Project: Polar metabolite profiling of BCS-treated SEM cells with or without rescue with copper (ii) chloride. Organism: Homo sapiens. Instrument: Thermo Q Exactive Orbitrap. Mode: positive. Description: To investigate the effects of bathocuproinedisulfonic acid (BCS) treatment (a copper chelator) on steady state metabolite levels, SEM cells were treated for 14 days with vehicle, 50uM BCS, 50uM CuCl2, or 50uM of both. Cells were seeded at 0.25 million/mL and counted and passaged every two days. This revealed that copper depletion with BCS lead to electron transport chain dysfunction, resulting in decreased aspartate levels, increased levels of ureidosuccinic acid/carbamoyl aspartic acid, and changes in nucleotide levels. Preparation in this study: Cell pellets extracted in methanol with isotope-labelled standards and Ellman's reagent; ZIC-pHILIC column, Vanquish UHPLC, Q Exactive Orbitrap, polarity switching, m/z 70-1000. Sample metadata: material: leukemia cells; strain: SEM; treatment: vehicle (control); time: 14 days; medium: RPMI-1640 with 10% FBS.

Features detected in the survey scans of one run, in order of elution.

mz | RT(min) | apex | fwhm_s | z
405.008 | 13.16 | 1.6e5 | 12 | -
598.066 | 13.16 | 1.5e5 | 12 | -
603.022 | 13.16 | 1.0e5 | 14 | -
200.103 | 13.16 | 9.6e4 | 60 | -
617.693 | 13.16 | 7.7e4 | 17 | -
576.918 | 13.16 | 6.6e4 | 18 | -
585.958 | 13.19 | 1.1e5 | 18 | -
243.158 | 13.22 | 9.4e4 | 23 | -
617.943 | 13.24 | 1.4e5 | 76 | -
152.057 | 13.27 | 1.7e5 | 66 | -
830.753 | 13.27 | 6.8e4 | 12 | -
710.073 | 13.32 | 2.2e5 | 47 | -
709.786 | 13.32 | 1.6e5 | 37 | -
712.073 | 13.32 | 6.2e4 | 20 | -
279.011 | 13.34 | 5.1e5 | 11 | 1
710.359 | 13.34 | 1.3e5 | 28 | -
257.029 | 13.34 | 1.2e5 | 11 | -
617.818 | 13.34 | 1.0e5 | 28 | -
827.919 | 13.34 | 1.0e5 | 18 | -
706.364 | 13.34 | 7.1e4 | 34 | -
294.984 | 13.34 | 6.3e4 | 6 | -
274.056 | 13.37 | 6.6e4 | 11 | -
621.565 | 13.39 | 1.1e5 | 8 | -
828.086 | 13.44 | 9.6e4 | 17 | -
118.079 | 13.47 | 8.0e5 | 126 | -
110.071 | 13.47 | 2.3e5 | 128 | -
710.216 | 13.47 | 2.0e5 | 37 | -
164.085 | 13.50 | 2.6e5 | 128 | -
621.314 | 13.50 | 1.2e5 | 35 | -
618.194 | 13.50 | 9.3e4 | 72 | -
709.929 | 13.52 | 2.6e5 | 34 | -
710.502 | 13.52 | 8.1e4 | 17 | -
400.886 | 13.52 | 7.0e4 | 70 | -
933.830 | 13.60 | 1.3e5 | 11 | -
988.994 | 13.60 | 9.9e4 | 11 | -
988.523 | 13.62 | 2.1e5 | 24 | -
988.700 | 13.62 | 1.8e5 | 21 | -
157.080 | 13.65 | 2.4e5 | 125 | -
988.465 | 13.65 | 1.2e5 | 24 | -
988.641 | 13.67 | 2.6e5 | 12 | -
933.664 | 13.67 | 9.4e4 | 27 | -
322.909 | 13.67 | 8.8e4 | 40 | -
987.701 | 13.67 | 7.3e4 | 8 | -
988.582 | 13.70 | 2.2e5 | 21 | -
988.817 | 13.70 | 1.4e5 | 18 | -
304.899 | 13.70 | 6.3e4 | 38 | -
988.759 | 13.75 | 2.6e5 | 8 | -
988.878 | 13.85 | 2.0e5 | 9 | -
710.072 | 13.88 | 2.5e5 | 18 | -
401.048 | 13.88 | 1.3e5 | 14 | -
186.124 | 13.88 | 6.2e4 | 132 | -
276.071 | 13.90 | 7.7e5 | 11 | 1
366.039 | 13.90 | 7.3e5 | 15 | -
367.133 | 13.90 | 6.9e5 | 11 | 1
194.045 | 13.90 | 5.8e5 | 11 | 1
246.181 | 13.90 | 5.3e5 | 15 | 1
286.055 | 13.90 | 5.1e5 | 11 | -
258.061 | 13.90 | 3.8e5 | 11 | -
250.051 | 13.90 | 2.0e5 | 17 | -
388.021 | 13.90 | 1.9e5 | 15 | -
382.014 | 13.90 | 1.5e5 | 14 | -
425.139 | 13.90 | 1.3e5 | 11 | -
492.182 | 13.90 | 1.3e5 | 8 | -
422.035 | 13.90 | 1.3e5 | 12 | -
240.050 | 13.90 | 1.2e5 | 11 | -
988.934 | 13.90 | 1.1e5 | 8 | -
464.003 | 13.90 | 9.6e4 | 12 | -
400.052 | 13.90 | 7.8e4 | 8 | -
426.049 | 13.90 | 7.3e4 | 9 | -
166.050 | 13.90 | 6.7e4 | 8 | -
252.159 | 13.90 | 6.4e4 | 238 | -
222.040 | 13.90 | 6.2e4 | 11 | -
476.195 | 13.93 | 5.5e5 | 9 | 1
212.055 | 13.93 | 4.5e5 | 11 | -
687.105 | 13.93 | 2.5e5 | 9 | -
380.128 | 13.93 | 2.3e5 | 11 | -
468.181 | 13.93 | 1.9e5 | 9 | -
681.094 | 13.93 | 1.6e5 | 8 | -
660.170 | 13.93 | 1.4e5 | 8 | -
385.071 | 13.93 | 1.3e5 | 12 | -
621.565 | 13.93 | 1.3e5 | 8 | -
423.030 | 13.93 | 1.1e5 | 11 | -
407.053 | 13.93 | 9.5e4 | 12 | -
176.034 | 13.93 | 9.3e4 | 8 | -
87.044 | 13.93 | 7.9e4 | 321 | -
442.022 | 13.93 | 7.7e4 | 9 | -
133.086 | 13.93 | 6.3e4 | 178 | -
703.072 | 13.93 | 6.3e4 | 9 | -
710.215 | 13.95 | 1.7e5 | 24 | -
164.091 | 13.95 | 1.3e5 | 129 | -
710.502 | 13.95 | 9.4e4 | 24 | -
621.690 | 13.95 | 7.9e4 | 73 | -
712.358 | 13.95 | 7.6e4 | 46 | -
214.099 | 13.95 | 6.6e4 | 17 | -
155.134 | 13.95 | 6.1e4 | 11 | -
154.130 | 13.98 | 1.3e5 | 21 | -
84.081 | 13.98 | 1.1e5 | 20 | -
367.042 | 13.98 | 9.2e4 | 12 | -
709.643 | 13.98 | 7.9e4 | 35 | -
235.092 | 13.98 | 7.2e4 | 26 | -
154.124 | 14.00 | 5.1e5 | 18 | -
136.100 | 14.00 | 2.4e5 | 18 | -
90.094 | 14.00 | 2.0e5 | 18 | -
366.213 | 14.00 | 1.2e5 | 15 | -
779.513 | 14.03 | 1.1e5 | 21 | -
617.818 | 14.05 | 9.0e4 | 11 | -
177.109 | 14.08 | 1.9e5 | 15 | -
199.091 | 14.08 | 1.6e5 | 15 | -
714.888 | 14.08 | 1.1e5 | 32 | -
714.721 | 14.10 | 1.5e5 | 14 | -
779.694 | 14.16 | 1.0e5 | 9 | -
712.358 | 14.31 | 8.9e4 | 8 | -
70.065 | 14.36 | 2.1e5 | 8 | -
828.252 | 14.36 | 1.2e5 | 26 | -
714.471 | 14.36 | 7.3e4 | 12 | 3
205.118 | 14.36 | 6.2e4 | 29 | -
202.180 | 14.38 | 2.6e5 | 624 | -
988.761 | 14.38 | 7.1e4 | 12 | -
712.215 | 14.41 | 1.2e5 | 64 | -
155.107 | 14.43 | 2.1e5 | 608 | -
175.131 | 14.43 | 1.4e5 | 26 | -
712.072 | 14.43 | 1.0e5 | 38 | -
175.109 | 14.46 | 2.7e5 | 30 | -
157.108 | 14.46 | 1.3e5 | 26 | -
714.973 | 14.46 | 1.0e5 | 8 | -
830.586 | 14.46 | 7.1e4 | 17 | -
127.112 | 14.46 | 6.8e4 | 459 | -
130.097 | 14.48 | 8.3e5 | 12 | -
175.111 | 14.48 | 6.7e5 | 24 | -
219.083 | 14.48 | 4.3e5 | 18 | -
238.115 | 14.48 | 1.2e5 | 20 | -
391.051 | 14.48 | 1.1e5 | 20 | -
168.123 | 14.48 | 1.1e5 | 504 | -
709.642 | 14.48 | 1.0e5 | 21 | -
237.081 | 14.48 | 6.5e4 | 15 | -
207.109 | 14.51 | 3.6e5 | 20 | -
185.118 | 14.51 | 2.8e5 | 11 | -
138.105 | 14.51 | 2.5e5 | 24 | -
159.186 | 14.51 | 1.9e5 | 536 | -
714.555 | 14.51 | 1.7e5 | 11 | -
386.205 | 14.51 | 1.3e5 | 17 | -
75.075 | 14.51 | 1.2e5 | 26 | -
371.211 | 14.51 | 7.3e4 | 11 | -
131.129 | 14.51 | 6.6e4 | 12 | -
477.367 | 14.51 | 6.4e4 | 52 | -
263.104 | 14.51 | 6.4e4 | 23 | -
270.115 | 14.51 | 6.3e4 | 419 | -
175.127 | 14.53 | 5.8e5 | 27 | -
175.125 | 14.53 | 4.8e5 | 23 | -
184.130 | 14.53 | 4.3e5 | 24 | -
70.065 | 14.53 | 2.9e5 | 11 | -
709.786 | 14.53 | 1.9e5 | 9 | -
185.134 | 14.53 | 1.8e5 | 24 | -
187.132 | 14.53 | 1.3e5 | 27 | -
621.440 | 14.53 | 1.2e5 | 29 | -
179.091 | 14.53 | 1.0e5 | 27 | -
235.057 | 14.53 | 8.4e4 | 18 | -
828.419 | 14.53 | 8.2e4 | 68 | -
175.139 | 14.53 | 7.6e4 | 8 | -
156.138 | 14.53 | 6.7e4 | 259 | -
136.105 | 14.53 | 6.6e4 | 456 | -
130.097 | 14.56 | 7.9e5 | 14 | -
175.113 | 14.56 | 6.2e5 | 24 | -
116.071 | 14.56 | 3.3e5 | 29 | -
167.104 | 14.56 | 2.4e5 | 23 | -
213.075 | 14.56 | 1.1e5 | 18 | -
174.000 | 14.56 | 8.5e4 | 24 | -
175.104 | 14.56 | 8.0e4 | 27 | -
153.127 | 14.56 | 7.6e4 | 438 | -
122.084 | 14.56 | 6.7e4 | 24 | -
259.075 | 14.56 | 6.7e4 | 14 | -
185.119 | 14.58 | 2.6e5 | 21 | -
185.136 | 14.58 | 2.1e5 | 26 | -
253.096 | 14.58 | 1.8e5 | 27 | -
428.035 | 14.58 | 1.0e5 | 21 | -
367.092 | 14.58 | 9.7e4 | 56 | -
175.147 | 14.58 | 6.7e4 | 14 | -
621.314 | 14.61 | 1.3e5 | 32 | -
229.091 | 14.61 | 1.3e5 | 18 | -
621.189 | 14.61 | 1.0e5 | 74 | 2
213.123 | 14.61 | 6.8e4 | 214 | -
175.097 | 14.61 | 6.7e4 | 20 | -
218.186 | 14.63 | 3.2e5 | 110 | -
254.092 | 14.63 | 6.9e4 | 21 | -
623.313 | 14.63 | 6.8e4 | 23 | -
827.918 | 14.66 | 7.9e4 | 9 | -
236.113 | 14.66 | 6.4e4 | 266 | -
188.129 | 14.69 | 8.2e4 | 461 | -
621.565 | 14.74 | 1.0e5 | 50 | -
100.087 | 14.91 | 4.9e5 | 87 | -
391.959 | 14.96 | 1.2e5 | 316 | -
189.135 | 15.02 | 3.3e5 | 23 | -
322.909 | 15.02 | 1.0e5 | 251 | -
163.071 | 15.17 | 1.1e5 | 99 | -
621.189 | 15.22 | 6.6e4 | 8 | -
828.419 | 15.30 | 6.8e4 | 6 | -
171.102 | 15.40 | 6.9e4 | 107 | -
129.066 | 15.48 | 1.4e5 | 43 | -
146.092 | 15.53 | 5.1e5 | 34 | -
112.087 | 15.53 | 1.5e5 | 123 | -
621.439 | 15.65 | 1.2e5 | 20 | -
617.943 | 15.68 | 7.9e4 | 28 | -
828.086 | 15.68 | 7.7e4 | 70 | -
621.189 | 15.70 | 8.4e4 | 52 | -
621.564 | 15.70 | 7.4e4 | 52 | -
74.096 | 15.76 | 3.6e5 | 569 | -
113.071 | 15.76 | 2.6e5 | 72 | -
168.138 | 15.76 | 1.5e5 | 347 | -
212.164 | 15.76 | 8.0e4 | 179 | -
618.068 | 15.78 | 6.3e4 | 9 | -
171.101 | 15.83 | 6.3e4 | 14 | -
172.133 | 15.86 | 5.0e5 | 466 | -
200.128 | 15.86 | 6.6e4 | 204 | -
315.174 | 15.93 | 5.1e5 | 110 | -
139.112 | 15.93 | 1.2e5 | 505 | -
252.159 | 15.93 | 7.8e4 | 135 | -
250.988 | 15.93 | 7.4e4 | 115 | -
278.902 | 16.04 | 7.4e4 | 245 | -
400.885 | 16.06 | 9.2e4 | 212 | -
131.086 | 16.06 | 7.6e4 | 380 | -
261.121 | 16.06 | 6.7e4 | 167 | -
241.154 | 16.09 | 1.1e5 | 185 | -
304.899 | 16.19 | 8.0e4 | 249 | -
203.062 | 16.22 | 6.9e4 | 116 | -
167.107 | 16.27 | 1.1e5 | 248 | -
436.340 | 16.27 | 6.6e4 | 89 | -
396.914 | 16.29 | 1.2e5 | 219 | -
171.101 | 16.29 | 6.2e4 | 18 | -
149.060 | 16.32 | 2.5e5 | 527 | -
206.113 | 16.32 | 1.4e5 | 29 | -
316.176 | 16.39 | 1.4e5 | 110 | -
236.124 | 16.39 | 9.6e4 | 26 | -
109.101 | 16.39 | 8.8e4 | 219 | -
170.118 | 16.42 | 1.1e5 | 507 | -
193.134 | 16.42 | 9.5e4 | 190 | -
173.117 | 16.42 | 8.4e4 | 297 | -
828.253 | 16.42 | 6.6e4 | 34 | -
382.875 | 16.47 | 8.1e4 | 248 | -
198.112 | 16.50 | 7.3e4 | 207 | -
234.149 | 16.52 | 8.9e4 | 190 | -
171.101 | 16.52 | 7.0e4 | 11 | -
198.124 | 16.55 | 7.0e4 | 186 | -
621.564 | 16.57 | 6.6e4 | 37 | -
250.051 | 16.60 | 1.4e5 | 181 | -
144.077 | 16.62 | 8.1e4 | 46 | -
365.205 | 16.62 | 6.4e4 | 187 | -
162.087 | 16.73 | 1.4e5 | 40 | -
176.103 | 16.90 | 4.6e5 | 31 | 1
293.934 | 16.96 | 6.2e4 | 130 | -
346.981 | 16.98 | 8.0e4 | 178 | -
311.944 | 17.01 | 2.0e5 | 146 | -
334.960 | 17.16 | 7.1e4 | 146 | -
146.092 | 17.19 | 3.5e5 | 42 | -
449.336 | 17.19 | 7.5e4 | 89 | -
96.957 | 17.19 | 7.1e4 | 160 | -
335.944 | 17.24 | 7.9e4 | 166 | -
171.102 | 17.29 | 6.6e4 | 52 | -
280.983 | 17.29 | 6.3e4 | 213 | -
270.148 | 17.31 | 2.3e5 | 72 | -
152.047 | 17.39 | 5.4e5 | 513 | -
164.103 | 17.44 | 6.4e5 | 48 | 1
375.936 | 17.47 | 1.6e5 | 179 | -
233.967 | 17.49 | 1.9e5 | 137 | -
274.994 | 17.49 | 1.3e5 | 149 | -
351.936 | 17.52 | 2.3e5 | 156 | -
171.102 | 17.52 | 6.7e4 | 28 | -
393.946 | 17.52 | 6.5e4 | 124 | -
257.968 | 17.57 | 1.5e5 | 147 | -
378.899 | 17.57 | 1.2e5 | 150 | -
352.920 | 17.60 | 1.4e5 | 137 | -
256.984 | 17.70 | 6.8e4 | 150 | -
440.942 | 17.72 | 7.5e4 | 32 | -
135.076 | 17.80 | 1.3e5 | 29 | -
161.050 | 17.90 | 1.7e5 | 115 | -
452.880 | 17.90 | 1.5e5 | 146 | 1
197.017 | 17.90 | 1.4e5 | 138 | -
297.959 | 17.93 | 1.1e5 | 155 | -
75.055 | 17.96 | 6.7e4 | 458 | -
174.001 | 17.98 | 1.3e5 | 109 | -
274.944 | 18.01 | 1.9e5 | 108 | -
143.040 | 18.03 | 3.8e5 | 147 | -
374.902 | 18.08 | 4.2e5 | 75 | 1
273.960 | 18.08 | 9.9e4 | 88 | -
198.001 | 18.11 | 2.6e5 | 146 | -
119.040 | 18.11 | 1.4e5 | 109 | -
120.024 | 18.11 | 1.3e5 | 117 | -
378.873 | 18.11 | 1.1e5 | 29 | -
244.932 | 18.11 | 6.5e4 | 248 | -
438.840 | 18.13 | 1.3e5 | 38 | -
162.929 | 18.13 | 9.5e4 | 60 | -
296.925 | 18.16 | 2.4e5 | 35 | -
400.855 | 18.16 | 8.4e4 | 9 | -
422.865 | 18.16 | 7.9e4 | 34 | -
218.949 | 18.19 | 1.4e5 | 21 | -
268.893 | 18.19 | 1.3e5 | 11 | -
362.897 | 18.19 | 1.2e5 | 11 | -
202.933 | 18.19 | 7.3e4 | 17 | -
396.846 | 18.21 | 7.2e4 | 9 | -
356.855 | 18.21 | 6.9e4 | 15 | -
546.794 | 18.24 | 6.7e4 | 8 | -
89.107 | 18.29 | 1.2e5 | 75 | -
584.797 | 18.29 | 6.2e4 | 6 | -
87.092 | 18.31 | 6.6e4 | 17 | -
141.091 | 18.36 | 1.3e5 | 357 | -
185.154 | 18.36 | 7.5e4 | 10 | -
252.997 | 18.39 | 1.2e5 | 394 | -
352.899 | 18.39 | 9.5e4 | 10 | -
253.179 | 18.39 | 8.8e4 | 16 | -
414.268 | 18.39 | 8.1e4 | 6 | -
158.165 | 18.41 | 3.9e5 | 74 | -
250.177 | 18.41 | 1.9e5 | 10 | -
273.167 | 18.41 | 1.7e5 | 31 | -
72.081 | 18.41 | 1.6e5 | 95 | -
191.128 | 18.41 | 1.3e5 | 100 | -
115.075 | 18.41 | 1.2e5 | 185 | -
418.960 | 18.41 | 1.0e5 | 9 | -
111.117 | 18.41 | 9.0e4 | 103 | -
235.080 | 18.41 | 8.9e4 | 9 | -
405.198 | 18.41 | 7.0e4 | 98 | -
447.346 | 18.44 | 3.5e5 | 26 | -
837.719 | 18.44 | 1.9e5 | 26 | -
773.749 | 18.44 | 1.9e5 | 18 | -
70.753 | 18.44 | 1.2e5 | 9 | -
287.221 | 18.44 | 9.0e4 | 412 | -
484.894 | 18.46 | 3.7e5 | 34 | -
824.761 | 18.46 | 3.5e5 | 22 | -
128.969 | 18.46 | 3.2e5 | 29 | -
918.263 | 18.46 | 2.7e5 | 15 | -
708.307 | 18.46 | 2.4e5 | 23 | -
919.735 | 18.46 | 2.2e5 | 25 | -
359.895 | 18.46 | 2.1e5 | 23 | -
418.870 | 18.46 | 2.0e5 | 20 | -
688.297 | 18.46 | 1.8e5 | 9 | -
292.876 | 18.46 | 1.3e5 | 22 | -
177.055 | 18.46 | 1.2e5 | 258 | -
111.055 | 18.46 | 1.0e5 | 16 | -
266.172 | 18.46 | 9.2e4 | 19 | -
875.769 | 18.48 | 7.6e5 | 20 | -
802.779 | 18.48 | 6.9e5 | 20 | -
358.916 | 18.48 | 6.4e5 | 20 | -
908.742 | 18.48 | 3.4e5 | 18 | -
870.694 | 18.48 | 3.0e5 | 19 | -
835.753 | 18.48 | 2.3e5 | 23 | -
186.957 | 18.48 | 2.0e5 | 25 | -
186.944 | 18.48 | 2.0e5 | 38 | -
616.810 | 18.48 | 1.9e5 | 16 | -
484.842 | 18.48 | 1.9e5 | 32 | -
551.341 | 18.48 | 1.9e5 | 19 | -
73.065 | 18.48 | 1.7e5 | 13 | -
687.795 | 18.51 | 6.9e5 | 18 | -
234.929 | 18.51 | 6.6e5 | 16 | -
274.926 | 18.51 | 6.1e5 | 22 | -
758.812 | 18.51 | 6.1e5 | 19 | -
937.774 | 18.51 | 5.7e5 | 18 | -
709.778 | 18.51 | 5.7e5 | 19 | -
886.759 | 18.51 | 5.3e5 | 20 | -
948.758 | 18.51 | 5.2e5 | 19 | -
740.780 | 18.51 | 4.6e5 | 16 | -
910.716 | 18.51 | 4.2e5 | 20 | -
812.298 | 18.51 | 3.9e5 | 15 | -
939.745 | 18.51 | 3.7e5 | 10 | -
862.803 | 18.51 | 2.9e5 | 16 | -
762.758 | 18.51 | 2.8e5 | 13 | -
613.335 | 18.51 | 2.8e5 | 20 | -
82.026 | 18.51 | 2.7e5 | 18 | -
697.316 | 18.51 | 2.7e5 | 18 | 2
865.278 | 18.51 | 2.7e5 | 19 | -
677.305 | 18.51 | 2.5e5 | 25 | -
217.104 | 18.51 | 2.4e5 | 19 | -
961.722 | 18.51 | 2.0e5 | 22 | -
657.300 | 18.51 | 1.9e5 | 15 | -
823.290 | 18.51 | 1.6e5 | 28 | -
360.895 | 18.51 | 1.6e5 | 22 | -
298.921 | 18.51 | 1.5e5 | 23 | -
175.090 | 18.51 | 1.5e5 | 50 | -
73.196 | 18.51 | 1.5e5 | 10 | -
82.089 | 18.51 | 1.2e5 | 13 | -
100.752 | 18.51 | 1.2e5 | 12 | -
106.971 | 18.51 | 1.0e5 | 13 | -
77.641 | 18.51 | 8.8e4 | 13 | -
950.732 | 18.53 | 8.2e5 | 15 | -
917.763 | 18.53 | 8.0e5 | 16 | -
625.784 | 18.53 | 7.1e5 | 20 | -
729.788 | 18.53 | 7.1e5 | 13 | -
866.752 | 18.53 | 6.3e5 | 15 | -
778.822 | 18.53 | 5.7e5 | 20 | -
954.676 | 18.53 | 5.5e5 | 20 | -
559.853 | 18.53 | 5.3e5 | 18 | -
771.777 | 18.53 | 5.1e5 | 15 | -
932.700 | 18.53 | 4.9e5 | 15 | -
413.265 | 18.53 | 4.4e5 | 29 | -
854.287 | 18.53 | 4.2e5 | 13 | -
793.761 | 18.53 | 4.0e5 | 15 | -
655.327 | 18.53 | 3.6e5 | 15 | 2
731.749 | 18.53 | 3.6e5 | 15 | -
84.963 | 18.53 | 3.6e5 | 10 | -
770.305 | 18.53 | 3.0e5 | 15 | -
750.295 | 18.53 | 3.0e5 | 15 | -
926.781 | 18.53 | 2.9e5 | 16 | -
320.903 | 18.53 | 2.7e5 | 19 | -
